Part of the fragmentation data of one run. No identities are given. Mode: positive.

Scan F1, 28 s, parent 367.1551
m/z        I(rel)
---------------------
136.0749   100
141.0646   42
144.0791   36
156.0792   60
165.0553   24
170.0600   30
184.0767   38
202.0862   35
216.0667   28
230.0819   62

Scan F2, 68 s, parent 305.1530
m/z        I(rel)
---------------------
70.0662    15
84.0452    17
102.0548   35
110.0713   60
127.0862   22
155.0809   20
156.0763   100
173.0915   27
235.1177   24
253.1303   20

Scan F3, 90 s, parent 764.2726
m/z        I(rel)
---------------------
764.2751   100

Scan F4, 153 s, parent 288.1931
m/z        I(rel)
---------------------
84.0435    5
86.0975    7
119.0492   9
129.0998   5
143.1163   13
147.0434   100
204.1026   40
275.1758   4

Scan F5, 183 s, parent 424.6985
m/z        I(rel)
---------------------
120.0800   100
121.0830   9
173.0544   7
175.1179   11
191.1159   12
255.1436   25
272.1711   8
288.0795   15
343.2097   15
359.1194   6

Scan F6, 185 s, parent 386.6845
m/z        I(rel)
---------------------
110.0705   14
119.0491   10
127.0856   9
136.0749   100
137.0783   9
156.0761   43
207.1138   11
235.1138   10
253.1291   15
310.1493   10

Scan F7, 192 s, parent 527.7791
m/z        I(rel)
---------------------
129.1017   29
169.0961   19
173.0906   16
183.1484   28
185.1283   20
203.1025   100
226.1538   34
229.1539   96
231.0968   86
429.2474   34

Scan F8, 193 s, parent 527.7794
m/z        I(rel)
---------------------
129.1010   16
169.0958   15
183.1496   20
203.1016   86
226.1532   15
229.1535   100
231.0971   65
300.1902   21
302.1346   10
429.2421   14

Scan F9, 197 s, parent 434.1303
m/z        I(rel)
---------------------
86.0967    10
120.0795   5
129.1019   8
130.0853   6
143.1167   5
151.0385   12
152.0558   100
153.0545   7
173.1281   9
201.1214   9

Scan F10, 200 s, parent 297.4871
m/z        I(rel)
---------------------
86.0973    9
110.0707   100
122.0718   24
156.0758   32
167.0918   32
178.0604   24
195.0874   23
221.1031   8
249.0957   7
267.1072   7

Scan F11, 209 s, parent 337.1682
m/z        I(rel)
---------------------
72.0816    13
110.0708   100
156.0755   9
164.1180   6
171.1484   7
225.0966   11
253.0917   10
292.1028   9
303.1446   13
310.1141   9

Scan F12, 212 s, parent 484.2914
m/z        I(rel)
---------------------
129.1357   13
163.0858   100
177.0541   78
178.0567   13
234.1116   96
234.1592   94
235.1151   20
235.1623   13
305.1845   56
484.2915   25

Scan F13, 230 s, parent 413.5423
m/z        I(rel)
---------------------
86.0963    17
105.0331   15
110.0707   23
129.1009   18
162.0903   100
163.0912   12
166.0854   90
229.1536   12
233.1629   44
237.1584   52

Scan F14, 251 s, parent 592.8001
m/z        I(rel)
---------------------
110.0701   34
152.0564   34
159.1119   80
169.1320   100
187.1078   20
197.1273   49
284.1596   35
303.1441   85
499.7498   72
500.2502   44

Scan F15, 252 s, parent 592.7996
m/z        I(rel)
---------------------
110.0715   39
159.1116   95
169.1325   100
187.1071   20
197.1277   53
284.1599   28
303.1444   84
314.1350   22
499.7497   60
500.2500   43

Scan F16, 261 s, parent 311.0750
m/z        I(rel)
---------------------
92.0482    19
108.0423   37
154.0578   11
155.0653   8
156.0082   41
156.0735   100
173.0546   8
218.0190   8
245.0987   11
311.0748   21

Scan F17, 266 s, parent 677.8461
m/z        I(rel)
---------------------
143.1158   43
169.1315   34
171.1105   60
240.1309   100
258.1414   67
284.1563   23
303.1409   59
339.1990   31
499.7462   36
500.2422   22

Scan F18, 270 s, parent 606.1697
m/z        I(rel)
---------------------
201.0259   6
312.0558   5
313.0443   5
330.0689   100
331.0714   13
332.0691   5
364.0446   5
508.2045   6
526.2127   12
527.2142   4

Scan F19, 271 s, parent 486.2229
m/z        I(rel)
---------------------
105.0315   8
162.0902   6
177.0322   14
179.1422   20
211.1126   100
212.1162   17
213.1110   6
233.1629   8
254.1536   32
357.1808   10

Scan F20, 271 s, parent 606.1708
m/z        I(rel)
---------------------
129.1013   9
185.1624   16
201.0284   8
213.1572   7
257.1220   9
330.0697   100
331.0711   12
332.0693   7
508.2015   7
526.2134   12

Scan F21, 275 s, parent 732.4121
m/z        I(rel)
---------------------
120.0775   22
171.1084   16
185.0879   22
231.1651   13
280.1595   18
298.1697   23
415.2458   100
416.2493   23
562.3117   29
732.4136   13

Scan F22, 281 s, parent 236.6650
m/z        I(rel)
---------------------
78.0330    4
84.0800    3
106.0278   20
109.0263   8
112.1095   4
135.0534   4
163.0843   19
165.0884   100
166.0916   11
222.1448   6

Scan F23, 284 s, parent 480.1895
m/z        I(rel)
---------------------
120.0789   100
121.0852   8
162.0910   9
177.1004   21
335.1278   29
378.1432   8
406.6579   28
407.1556   10
465.1606   11
480.1876   24

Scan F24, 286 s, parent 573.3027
m/z        I(rel)
---------------------
105.0325   17
162.0896   69
163.0925   11
176.1051   62
233.1616   95
234.1663   19
247.1766   100
248.1819   17
425.2863   84
426.2899   29

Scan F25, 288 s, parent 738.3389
m/z        I(rel)
---------------------
129.1008   11
152.0546   100
162.0903   15
221.1130   11
229.1517   24
233.1624   52
261.1533   16
543.2096   10
721.3174   68
722.3200   22

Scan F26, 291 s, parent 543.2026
m/z        I(rel)
---------------------
147.0405   3
152.0543   5
283.0951   100
284.0984   18
285.0940   5
301.1057   26
302.1094   4
303.1068   2

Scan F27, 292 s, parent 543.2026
m/z        I(rel)
---------------------
129.1366   2
147.0418   7
283.0951   100
284.0978   14
285.0927   5
301.1057   26
302.1077   4

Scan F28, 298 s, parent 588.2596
m/z        I(rel)
---------------------
229.1168   6
233.1605   6
255.1008   5
283.0947   100
284.0972   18
301.1053   32
305.0760   43
306.0773   6
328.1551   5
581.1981   9

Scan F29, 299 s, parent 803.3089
m/z        I(rel)
---------------------
179.1416   5
261.1128   3
283.0952   100
284.0983   14
285.0922   5
301.1053   30
302.1089   3
539.3570   2
540.3578   2
541.3692   3

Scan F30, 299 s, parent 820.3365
m/z        I(rel)
---------------------
179.1410   3
283.0956   100
284.0985   14
285.0934   5
301.1057   28
302.1095   4
305.0774   55
306.0802   3
323.0869   3
543.2039   3

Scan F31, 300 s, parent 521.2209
m/z        I(rel)
---------------------
109.0639   24
173.0248   4
179.1413   16
180.1491   57
181.1525   8
197.1516   21
261.1132   100
262.1171   15
263.1109   5
279.1244   10

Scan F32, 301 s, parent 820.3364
m/z        I(rel)
---------------------
179.1413   3
283.0952   100
284.0987   13
285.0934   4
301.1058   29
302.1077   4
305.0771   53
306.0799   2
323.0875   3
543.2031   3

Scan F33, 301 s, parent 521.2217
m/z        I(rel)
---------------------
109.0639   21
109.0999   5
179.1413   19
180.1487   59
181.1513   9
197.1516   21
261.1130   100
262.1169   12
263.1116   5
279.1227   9

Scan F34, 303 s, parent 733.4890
m/z        I(rel)
---------------------
162.0897   7
224.1984   7
233.1629   39
234.1668   7
295.2721   34
296.2761   6
473.3817   100
474.3854   31
475.3943   14
476.3968   4

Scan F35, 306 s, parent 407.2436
m/z        I(rel)
---------------------
112.1128   8
129.1364   24
147.0436   20
204.0973   17
205.1206   100
206.1222   15
275.1738   14
276.1763   8
293.0553   7
349.2573   26

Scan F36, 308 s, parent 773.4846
m/z        I(rel)
---------------------
162.0887   8
233.1629   47
247.1781   11
335.2645   38
336.2719   8
511.3617   44
512.3664   17
513.3746   100
514.3809   27
517.4083   7

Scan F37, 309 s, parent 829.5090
m/z        I(rel)
---------------------
152.0535   6
275.1738   28
305.0780   49
306.0805   20
307.0753   7
349.2832   27
350.2878   6
569.4032   100
570.4073   39
571.4088   7

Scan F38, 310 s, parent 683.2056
m/z        I(rel)
---------------------
113.0947   14
141.0894   26
159.1003   6
167.0685   100
168.0725   11
179.1412   7
191.0667   5
285.1325   6
301.1049   78
302.1088   15

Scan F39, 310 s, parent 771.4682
m/z        I(rel)
---------------------
162.0896   4
205.1213   12
233.1624   27
234.1656   5
262.1784   4
333.2513   23
334.2550   5
511.3613   100
512.3646   34
513.3696   8

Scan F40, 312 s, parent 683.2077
m/z        I(rel)
---------------------
113.0947   15
141.0891   19
167.0690   100
168.0708   10
179.1418   26
285.1299   8
301.1053   58
302.1088   18
353.0939   10
425.2904   16

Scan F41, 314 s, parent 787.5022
m/z        I(rel)
---------------------
162.0910   4
233.1626   31
234.1651   4
278.2112   3
349.2817   26
350.2866   6
525.3799   3
527.3925   100
528.3958   29
529.4018   6

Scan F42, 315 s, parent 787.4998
m/z        I(rel)
---------------------
162.0913   5
233.1607   30
234.1657   4
278.2087   5
349.2807   33
350.2862   8
509.3860   3
527.3916   100
528.3965   37
529.3951   7

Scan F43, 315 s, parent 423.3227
m/z        I(rel)
---------------------
95.0825    6
145.1004   5
157.0982   4
317.0691   16
335.0803   36
353.0921   100
354.0951   14
355.0959   5
371.1021   54
372.1013   6

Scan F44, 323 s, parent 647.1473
m/z        I(rel)
---------------------
105.0333   5
167.0685   100
168.0714   11
191.0681   5
205.1197   7
293.2226   5
301.1038   62
302.1075   15
333.2491   7
571.4207   5

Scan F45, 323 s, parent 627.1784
m/z        I(rel)
---------------------
152.0553   4
167.0680   100
168.0713   8
229.1055   4
233.1615   4
269.0787   13
301.1037   53
302.1062   9
624.0292   25
625.0344   5

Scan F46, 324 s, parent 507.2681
m/z        I(rel)
---------------------
144.0794   17
184.0717   32
201.1244   31
229.0933   35
230.0784   100
234.0883   20
247.1050   39
409.3069   34
410.3144   14
505.3322   24

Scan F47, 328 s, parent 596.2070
m/z        I(rel)
---------------------
129.1352   8
151.0726   10
152.0539   16
166.0702   100
167.0733   11
219.1345   13
233.1659   7
245.1118   11
247.1340   15
495.2997   10

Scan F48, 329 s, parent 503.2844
m/z        I(rel)
---------------------
97.0283    4
152.0546   48
153.0568   4
201.1242   7
203.1393   4
219.1355   100
220.1381   14
351.1758   8
407.2912   6
465.2769   3

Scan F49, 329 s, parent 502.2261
m/z        I(rel)
---------------------
135.0291   3
152.0547   54
162.0880   4
201.1267   4
203.1420   3
219.1353   100
220.1393   19
351.1755   12
352.1804   3
465.2654   3

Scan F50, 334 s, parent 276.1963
m/z        I(rel)
---------------------
95.0588    8
110.0697   100
122.0698   52
134.0701   9
150.0634   24
156.0753   9
167.0910   66
177.0755   10
178.0597   37
195.0866   44

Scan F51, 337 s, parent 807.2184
m/z        I(rel)
---------------------
167.0680   86
168.0723   12
189.0879   13
221.1138   94
222.1198   11
237.1090   15
265.1041   82
299.0867   19
301.1040   100
302.1042   21

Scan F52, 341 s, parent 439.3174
m/z        I(rel)
---------------------
109.1006   8
121.0993   11
124.9990   11
135.1145   8
137.1292   7
145.0987   6
159.1141   7
181.1024   6
184.0714   100
301.1760   9

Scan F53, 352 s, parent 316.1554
m/z        I(rel)
---------------------
86.0050    17
100.0746   9
132.0094   73
140.0498   11
142.0306   28
149.0605   12
158.0617   11
188.0351   100
189.0372   9
190.0300   9

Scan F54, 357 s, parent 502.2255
m/z        I(rel)
---------------------
97.0263    3
135.1160   3
152.0549   40
153.0583   4
184.0723   3
219.1353   100
220.1376   15
351.1768   16
352.1798   3
367.3298   3

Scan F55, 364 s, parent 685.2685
m/z        I(rel)
---------------------
93.0688    8
129.0543   9
131.0844   6
145.0980   6
176.9894   6
219.1355   6
335.2537   19
349.0027   43
359.2547   100
360.2597   28

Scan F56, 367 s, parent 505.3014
m/z        I(rel)
---------------------
135.1152   5
145.1013   7
152.0527   7
159.1187   8
184.0711   100
185.0752   11
219.1286   6
247.1671   14
407.3260   7
409.3044   6

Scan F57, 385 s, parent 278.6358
m/z        I(rel)
---------------------
86.0951    18
104.1042   22
124.9974   58
136.9299   27
154.9405   24
172.9511   15
180.9550   16
184.0709   100
216.9741   21
240.0959   21

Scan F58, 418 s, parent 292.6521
m/z        I(rel)
---------------------
86.0972    22
104.1055   25
124.9974   72
136.9286   18
181.0246   27
184.0710   100
190.9614   20
198.9664   21
216.9781   35
240.0959   36

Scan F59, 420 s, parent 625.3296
m/z        I(rel)
---------------------
291.2667   3
365.3019   64
366.3055   16
367.3068   3
393.9687   3
477.9869   6
540.0008   11
558.0124   4
622.0238   100
623.0264   26

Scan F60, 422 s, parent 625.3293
m/z        I(rel)
---------------------
365.3002   7
366.3064   2
393.9685   2
413.9737   2
475.9886   3
477.9855   4
540.0016   11
558.0130   4
622.0232   100
623.0243   25

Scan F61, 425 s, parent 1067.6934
m/z        I(rel)
---------------------
104.1058   7
184.0711   100
485.2605   8
522.3509   60
523.3534   19
544.3332   29
545.3361   9
546.3505   77
547.3532   23
1067.6925  23

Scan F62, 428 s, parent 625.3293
m/z        I(rel)
---------------------
263.1125   3
365.3017   16
366.3061   3
455.9828   3
475.9877   4
477.9831   4
540.0022   13
558.0116   5
622.0230   100
623.0251   25

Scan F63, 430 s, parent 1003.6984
m/z        I(rel)
---------------------
104.1058   11
184.0709   5
482.3560   100
483.3594   27
484.3623   4
522.3504   38
523.3534   11
1003.6979  24

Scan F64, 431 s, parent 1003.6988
m/z        I(rel)
---------------------
104.1057   13
184.0706   7
480.3403   3
482.3561   100
483.3591   26
484.3622   4
504.3380   3
522.3511   42
523.3534   11
1003.6990  17

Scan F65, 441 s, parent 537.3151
m/z        I(rel)
---------------------
95.0845    4
109.0987   2
124.9971   2
184.0713   100
185.0754   6
291.2644   3
353.3034   4
365.3022   74
366.3054   21
367.3067   2

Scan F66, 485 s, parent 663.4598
m/z        I(rel)
---------------------
155.0118   5
165.0900   5
184.0713   9
335.2557   27
337.2710   26
622.0216   14
663.4598   100

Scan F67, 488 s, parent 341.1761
m/z        I(rel)
---------------------
74.0595    4
129.9931   3
137.0275   3
201.0403   5
205.0516   3
211.0623   3
223.0643   4
229.0706   3
241.0725   4
341.1764   100

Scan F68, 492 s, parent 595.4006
m/z        I(rel)
---------------------
317.1762   69
318.1783   10
335.1876   100
336.1918   17

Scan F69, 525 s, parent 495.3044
m/z        I(rel)
---------------------
184.0720   2
369.2377   36
370.2415   8
371.2477   2
387.2563   3
435.2877   3
495.3051   100

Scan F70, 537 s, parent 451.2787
m/z        I(rel)
---------------------
343.2217   40
344.2253   8
406.3083   4
451.2786   100

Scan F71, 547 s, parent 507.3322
m/z        I(rel)
---------------------
104.1055   9
124.9991   12
184.0704   30
236.2368   9
250.2512   100
251.2537   23
268.2598   13
310.1034   15
328.1158   38
490.1634   11

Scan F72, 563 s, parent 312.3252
m/z        I(rel)
---------------------
88.0750    10
312.3236   100

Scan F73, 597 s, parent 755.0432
m/z        I(rel)
---------------------
157.1021   4
184.0721   100
185.0752   7
293.2816   4
321.2447   4
359.2572   7
361.2724   6
377.2642   8
378.2758   4
753.5284   4

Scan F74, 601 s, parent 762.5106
m/z        I(rel)
---------------------
184.0720   100
185.0748   5
335.2578   3
337.2723   5
359.2582   2
621.4865   26
622.4858   13
623.4921   3

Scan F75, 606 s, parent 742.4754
m/z        I(rel)
---------------------
120.9651   27
164.0063   52
184.0715   70
461.2050   22
579.4787   16
601.4543   38
602.4587   19
699.4321   98
700.4363   45
742.4760   100

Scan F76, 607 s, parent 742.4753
m/z        I(rel)
---------------------
120.9648   34
164.0079   63
184.0723   98
461.2065   17
598.4876   15
601.4545   47
602.4651   17
699.4326   100
700.4380   47
742.4758   70

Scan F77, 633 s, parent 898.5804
m/z        I(rel)
---------------------
165.0901   22
184.0727   17
188.0894   18
293.2808   42
429.3716   66
430.3763   83
431.3799   19
560.2757   19
595.5078   100
596.5104   51

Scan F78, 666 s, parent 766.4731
m/z        I(rel)
---------------------
120.9642   4
164.0107   3
167.9782   12
184.0734   14
185.9898   6
623.5141   2
723.4312   4
727.4486   3
766.4734   100

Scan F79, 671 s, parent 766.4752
m/z        I(rel)
---------------------
164.0060   3
167.9776   10
184.0723   5
185.9887   5
226.0233   1
347.1969   1
723.4249   3
724.4352   1
727.4760   3
766.4738   100

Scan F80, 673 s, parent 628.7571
m/z        I(rel)
---------------------
115.0867   4
380.2526   3
389.2571   4
438.2863   3
447.2943   3
474.3119   4
505.3369   3
530.3843   3
586.4377   4
628.7578   100

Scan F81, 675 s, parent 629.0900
m/z        I(rel)
---------------------
349.2799   6
447.2964   4
563.3732   5
625.9030   6
626.5428   6
629.0868   100

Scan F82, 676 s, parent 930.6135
m/z        I(rel)
---------------------
200.1183   7
533.3312   6
591.3707   6
649.4217   6
707.4561   7
766.4792   20
767.4727   7
823.5334   5
928.6464   5
930.6149   100

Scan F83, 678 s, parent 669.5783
m/z        I(rel)
---------------------
599.4612   3
648.6407   2
651.5730   2
652.5613   2
667.4024   5
669.5766   100

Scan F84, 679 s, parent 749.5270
m/z        I(rel)
---------------------
164.0078   52
184.0708   26
359.2570   78
360.2605   36
361.2722   37
605.4771   27
607.5060   22
702.4508   21
703.4559   100
746.4987   65

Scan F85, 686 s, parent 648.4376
m/z        I(rel)
---------------------
371.2486   2
380.2450   5
394.2456   2
438.2878   3
447.2914   4
481.3083   2
632.0790   2
645.4982   4
645.5440   3
648.4374   100

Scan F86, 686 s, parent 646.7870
m/z        I(rel)
---------------------
351.2246   65
389.2519   100
423.2632   67
438.2838   86
447.2930   97
452.2900   60
467.8185   65
563.3617   69
643.5109   83
644.5314   96

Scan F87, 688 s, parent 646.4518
m/z        I(rel)
---------------------
117.0900   63
380.2526   52
447.2917   73
467.3073   70
481.2962   35
505.3251   68
621.4153   41
632.0807   42
643.5375   100
644.5291   42

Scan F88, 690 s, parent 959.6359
m/z        I(rel)
---------------------
707.4477   5
765.4950   7
766.4799   13
767.4645   5
792.4865   38
793.4942   13
794.4958   5
881.5747   5
957.1564   8
959.6338   100

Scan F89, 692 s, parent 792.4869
m/z        I(rel)
---------------------
167.9769   12
184.0732   3
226.0201   3
625.4839   5
749.4422   4
792.4897   100

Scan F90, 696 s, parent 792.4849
m/z        I(rel)
---------------------
120.9669   2
124.9378   2
167.9772   6
184.0721   2
185.9892   2
749.4440   4
789.5686   2
792.4885   100

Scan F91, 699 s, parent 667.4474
m/z        I(rel)
---------------------
115.0759   3
175.1315   4
423.2519   4
447.2975   3
467.3075   5
481.3066   4
525.3452   3
651.4363   4
665.5068   3
667.4490   100

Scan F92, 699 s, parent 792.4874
m/z        I(rel)
---------------------
167.9795   9
185.9899   6
226.0177   2
562.5174   2
563.5128   2
749.4404   2
790.6111   5
792.4897   100

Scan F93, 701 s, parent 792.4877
m/z        I(rel)
---------------------
124.9369   2
167.9799   7
185.9895   4
226.0195   2
749.4272   2
790.6244   5
792.4888   100

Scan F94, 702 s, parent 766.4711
m/z        I(rel)
---------------------
120.9659   8
164.0066   18
167.9762   9
461.2061   7
607.5090   6
629.4875   13
723.4299   4
727.4647   38
728.4651   12
766.4724   100

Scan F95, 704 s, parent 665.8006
m/z        I(rel)
---------------------
311.2969   56
351.2916   59
380.2489   81
467.3065   100
495.2712   93
551.3046   56
607.3890   81
609.4995   66
663.4507   58
663.5831   84

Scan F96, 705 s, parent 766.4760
m/z        I(rel)
---------------------
101.0704   44
120.9641   9
164.0078   16
167.9784   10
461.2035   6
607.5061   5
629.4859   16
727.4655   25
728.4697   8
766.4724   100

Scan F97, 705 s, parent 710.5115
m/z        I(rel)
---------------------
350.2459   21
361.2706   58
495.2635   62
496.2683   28
551.3265   94
552.3307   34
607.3898   97
608.3926   45
663.4503   100
664.4545   35

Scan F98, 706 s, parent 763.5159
m/z        I(rel)
---------------------
59.0642    2
101.0704   100
102.0729   8
167.9785   9
184.0720   4
185.9885   5
481.3678   3
723.4418   4
760.5201   2

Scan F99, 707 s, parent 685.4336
m/z        I(rel)
---------------------
609.3985   1
685.4334   100

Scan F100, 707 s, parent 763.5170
m/z        I(rel)
---------------------
59.0620    2
101.0704   100
102.0732   3
167.9777   4
184.0720   3
185.9893   3
723.4306   2

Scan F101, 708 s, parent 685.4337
m/z        I(rel)
---------------------
685.4335   100

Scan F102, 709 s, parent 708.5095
m/z        I(rel)
---------------------
361.2724   18
439.2061   10
495.2636   74
496.2675   19
551.3265   91
552.3282   34
607.3890   100
608.3915   36
663.4497   94
664.4532   43

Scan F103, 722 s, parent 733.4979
m/z        I(rel)
---------------------
164.0065   12
265.2523   7
463.2279   7
591.4739   9
665.5096   100
666.5137   39
667.5186   11
689.4520   23
690.4500   10
733.4949   11

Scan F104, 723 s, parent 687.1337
m/z        I(rel)
---------------------
380.7368   4
467.3058   5
554.3693   4
616.4968   3
619.5291   4
620.5521   8
623.5086   6
684.5703   4
685.4367   36
687.1320   100

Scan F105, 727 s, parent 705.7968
m/z        I(rel)
---------------------
361.2733   5
423.2537   4
423.7715   4
475.2929   4
641.5071   14
690.1174   4
690.4507   6
690.7842   4
703.6109   5
705.7983   100

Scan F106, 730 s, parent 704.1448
m/z        I(rel)
---------------------
335.1822   89
423.2619   92
481.3109   58
510.8177   58
533.3260   99
591.3631   61
649.4187   74
690.1201   100
690.8065   62
702.5213   98

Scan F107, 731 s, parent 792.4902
m/z        I(rel)
---------------------
167.9794   9
185.9914   3
653.5078   9
654.5171   7
655.5277   3
749.4382   3
792.4887   100

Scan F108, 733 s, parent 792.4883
m/z        I(rel)
---------------------
124.9391   2
167.9780   10
653.5095   4
654.5199   4
667.5301   2
749.4635   2
753.4709   4
792.4900   100

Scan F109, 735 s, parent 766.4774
m/z        I(rel)
---------------------
120.9639   9
138.9805   6
164.0080   27
167.9773   9
461.2021   5
607.5127   7
629.4817   14
727.4641   37
728.4713   10
766.4731   100

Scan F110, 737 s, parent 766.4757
m/z        I(rel)
---------------------
120.9641   6
164.0063   19
167.9795   7
184.0730   6
461.2049   12
607.5129   7
629.4941   17
727.4626   40
728.4747   7
766.4734   100

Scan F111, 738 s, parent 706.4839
m/z        I(rel)
---------------------
265.2445   5
350.2464   5
361.2698   16
380.2421   5
467.3078   5
475.2838   5
541.4496   5
622.4267   4
679.4604   4
706.4764   100

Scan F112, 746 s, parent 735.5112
m/z        I(rel)
---------------------
164.0063   3
602.5496   2
664.5876   2
667.5266   100
668.5305   43
669.5347   18
689.4498   6
690.4568   3
732.4922   5
733.4951   3

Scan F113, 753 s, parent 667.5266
m/z        I(rel)
---------------------
311.2919   7
341.2996   5
665.5734   6
667.5242   100

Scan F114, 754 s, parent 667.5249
m/z        I(rel)
---------------------
327.2281   8
383.2526   5
667.5272   100

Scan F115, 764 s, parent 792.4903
m/z        I(rel)
---------------------
164.0089   7
167.9799   7
185.9893   3
463.2201   5
655.4976   10
749.4479   7
753.4886   14
754.4891   5
792.4912   100

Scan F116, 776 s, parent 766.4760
m/z        I(rel)
---------------------
164.0084   20
461.2030   13
607.5086   10
629.4938   17
727.4611   42
728.4698   10
763.5104   12
763.8469   12
764.1746   10
766.4766   100

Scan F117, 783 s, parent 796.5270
m/z        I(rel)
---------------------
120.9658   25
164.0079   55
655.5048   36
656.5080   17
753.4818   69
754.4845   38
792.4877   21
793.4951   82
794.5034   26
796.5258   100

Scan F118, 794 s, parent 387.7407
m/z        I(rel)
---------------------
136.9285   8
154.9410   9
172.9510   16
190.9613   13
215.9918   6
341.1794   100
342.1844   28
343.1773   6
359.1909   11

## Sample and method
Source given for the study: food metagenome
Mass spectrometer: maXis
Study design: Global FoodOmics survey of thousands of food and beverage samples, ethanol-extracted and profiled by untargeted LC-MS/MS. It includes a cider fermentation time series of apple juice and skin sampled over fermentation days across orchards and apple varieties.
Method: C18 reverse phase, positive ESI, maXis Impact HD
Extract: ethanol-water
Material: food
Project: GFOP - Food - Plate1-26;28
